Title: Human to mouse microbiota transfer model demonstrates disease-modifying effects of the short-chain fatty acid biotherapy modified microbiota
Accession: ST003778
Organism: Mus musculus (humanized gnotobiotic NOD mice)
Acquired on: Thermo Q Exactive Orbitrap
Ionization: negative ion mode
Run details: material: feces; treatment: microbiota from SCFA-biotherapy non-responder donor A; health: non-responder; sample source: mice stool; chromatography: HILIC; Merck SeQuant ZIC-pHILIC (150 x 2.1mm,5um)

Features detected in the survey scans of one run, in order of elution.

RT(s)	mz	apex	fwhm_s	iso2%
454	264.1381	1.2e6	5	-
454	297.1706	1.0e6	6	-
454	319.0838	8.0e5	5	-
454	330.2032	6.7e5	4	-
454	496.3094	6.6e5	5	-
454	579.2663	6.3e5	6	-
454	187.0883	5.7e5	4	-
455	255.0177	2.2e6	5	-
455	503.3356	1.8e6	9	-
455	157.0867	1.0e6	4	-
455	351.0719	9.0e5	4	-
456	289.1282	2.5e6	15	-
456	361.0923	1.9e6	11	-
456	123.9020	1.8e6	5	-
456	619.2971	1.8e6	6	-
456	115.0762	1.2e6	5	-
456	253.0506	1.1e6	5	-
456	324.0807	9.2e5	5	-
457	351.0388	2.3e6	11	-
457	403.0993	2.0e6	8	-
457	109.0293	1.9e6	7	-
457	493.1609	1.2e6	5	-
457	351.1079	1.1e6	4	-
458	221.0833	2.6e6	5	-
458	365.1353	2.6e6	7	-
458	283.0823	2.4e6	9	-
458	255.0871	2.4e6	9	-
458	141.0193	2.4e6	8	-
458	262.0717	2.3e6	7	-
458	293.0673	1.8e6	13	-
458	359.0769	1.8e6	9	-
458	276.0875	1.7e6	9	-
458	381.1913	1.7e6	7	-
459	350.1239	2.7e6	7	-
459	235.0614	2.6e6	8	-
459	212.0922	2.6e6	9	-
459	237.0771	2.5e6	8	-
459	167.0713	2.4e6	7	-
459	320.0780	2.3e6	7	-
459	227.0928	2.2e6	7	-
459	207.0665	2.2e6	9	-
459	397.1124	2.1e6	8	-
459	391.2854	2.0e6	11	-
459	284.1259	1.9e6	8	-
459	373.1131	1.9e6	8	-
459	338.1241	1.9e6	8	-
459	155.0349	1.9e6	12	-
459	309.0618	1.8e6	10	-
459	349.0928	1.7e6	9	-
459	353.1722	1.7e6	9	-
459	215.0926	1.6e6	12	-
459	197.0818	1.6e6	12	-
459	309.0977	1.5e6	9	-
459	279.0869	1.5e6	8	-
459	443.2284	1.5e6	6	-
459	201.1139	1.4e6	9	-
459	233.0451	1.4e6	10	-
459	119.0171	1.3e6	6	-
459	511.1611	1.1e6	5	-
459	236.0900	2.7e6	7	-
459	266.0668	2.7e6	7	-
459	207.0891	2.6e6	8	-
459	151.0582	2.6e6	6	-
459	183.0662	2.4e6	7	-
459	367.2121	2.3e6	8	-
459	154.0510	2.3e6	6	-
459	299.0766	2.3e6	8	-
459	385.1130	2.2e6	7	-
459	365.0868	2.2e6	11	-
459	354.1191	2.2e6	8	-
459	297.0978	2.2e6	8	-
459	292.0831	2.2e6	7	-
459	259.1188	2.1e6	8	-
459	379.2121	2.1e6	8	-
459	300.1930	2.1e6	6	-
459	357.1183	2.1e6	5	-
459	157.0506	2.0e6	10	-
459	284.0776	2.0e6	7	-
459	241.1191	2.0e6	6	-
459	123.0451	2.0e6	10	-
459	300.1403	2.0e6	9	-
459	348.1091	2.0e6	10	-
459	277.1214	1.9e6	11	-
459	214.6099	1.9e6	6	-
459	258.0983	1.9e6	6	-
459	352.1400	1.9e6	7	-
459	340.1036	1.9e6	9	-
459	171.0662	1.9e6	8	-
459	87.0087	1.8e6	9	-
459	554.2814	1.8e6	6	-
459	430.2263	1.7e6	5	-
459	219.0667	1.7e6	6	-
459	134.0471	1.7e6	5	-
459	299.1502	1.7e6	8	-
459	202.0179	1.7e6	9	-
459	393.1665	1.7e6	9	-
459	342.1186	1.7e6	9	-
459	410.1450	1.7e6	9	-
459	364.1864	1.7e6	6	-
459	221.0931	1.4e6	6	-
459	94.0297	1.4e6	12	-
459	382.1140	1.3e6	11	-
459	345.0978	1.3e6	16	-
459	357.0809	1.2e6	7	-
459	203.0924	1.2e6	8	-
460	280.0824	2.7e6	10	-
460	302.1722	2.7e6	6	-
460	308.0766	2.6e6	6	-
460	228.6342	2.5e6	7	-
460	235.1083	2.5e6	7	-
460	115.0400	2.4e6	8	-
460	339.1560	2.4e6	5	-
460	211.0811	2.3e6	10	-
460	383.0982	2.3e6	11	-
460	491.2860	2.3e6	5	-
460	360.1093	2.3e6	7	-
460	409.2587	2.3e6	7	-
460	326.1242	2.3e6	5	-
460	320.1136	2.3e6	7	-
460	422.2635	2.2e6	7	-
460	278.0675	2.2e6	7	-
460	368.1344	2.2e6	7	-
460	226.1085	2.2e6	10	-
460	315.0718	2.1e6	8	-
460	425.2173	2.1e6	9	-
460	583.2895	2.1e6	7	-
460	357.1914	2.0e6	6	-
460	219.0872	2.0e6	9	-
460	153.0556	2.0e6	10	-
460	241.0990	2.0e6	8	-
460	244.0823	1.9e6	31	-
460	268.1190	1.9e6	9	-
460	301.0925	1.9e6	10	-
460	182.0823	1.9e6	6	-
460	389.1634	1.9e6	7	-
460	284.1132	1.8e6	9	-
460	211.1340	1.8e6	7	-
460	318.0982	1.8e6	7	-
460	309.1461	1.8e6	9	-
460	159.0298	1.7e6	7	-
460	310.1288	1.7e6	7	-
460	393.2637	1.7e6	5	-
460	265.1198	1.7e6	11	-
460	215.0836	1.7e6	5	-
460	271.6261	1.7e6	5	-
460	352.1044	1.6e6	8	-
460	288.1561	1.6e6	34	-
460	229.1081	1.6e6	7	-
460	150.0560	1.5e6	5	-
460	315.1431	1.5e6	6	-
460	298.0925	1.5e6	9	-
460	339.0722	1.5e6	11	-
460	292.1189	1.4e6	8	-
460	371.0970	1.4e6	5	-
460	210.0875	1.4e6	5	-
460	265.0716	1.4e6	6	-
460	324.1576	1.3e6	9	-
460	199.0713	1.2e6	6	-
461	200.0928	2.7e6	11	-
461	208.0614	2.6e6	10	-
461	144.0665	2.5e6	14	-
461	320.1342	2.5e6	7	-
461	225.0408	2.5e6	9	-
461	247.1192	2.4e6	6	-
461	183.0774	2.3e6	5	-
461	364.1038	2.3e6	8	-
461	194.0458	2.2e6	7	-
461	300.1088	2.2e6	7	-
461	170.0822	2.1e6	7	-
461	145.0505	2.0e6	17	-
461	229.1447	2.0e6	8	-
461	261.0876	2.0e6	8	-
461	297.1457	1.9e6	14	-
461	361.1617	1.9e6	6	-
461	189.0768	1.8e6	8	-
461	421.1608	1.8e6	8	-
461	216.0778	1.8e6	7	-
461	429.1980	1.8e6	5	-
461	264.6235	1.8e6	5	-
461	350.1715	1.7e6	5	-
461	316.0832	1.7e6	8	-
461	245.1032	1.7e6	6	-
461	131.0350	1.7e6	5	-
461	297.0610	1.6e6	10	-
461	267.0871	1.5e6	10	-
461	214.1082	1.5e6	8	-
461	305.0679	1.4e6	10	-
461	230.1033	1.4e6	6	-
461	380.1005	1.4e6	9	-
461	213.0878	1.4e6	6	-
461	335.0779	1.4e6	11	-
461	162.0559	1.2e6	8	-
462	182.0459	2.5e6	8	-
462	303.0723	2.4e6	10	-
462	281.0662	2.4e6	9	-
462	255.0512	2.0e6	10	-
462	247.0822	2.0e6	15	-
462	266.1269	1.8e6	6	-
462	217.1082	1.7e6	7	-
462	101.0243	1.7e6	9	-
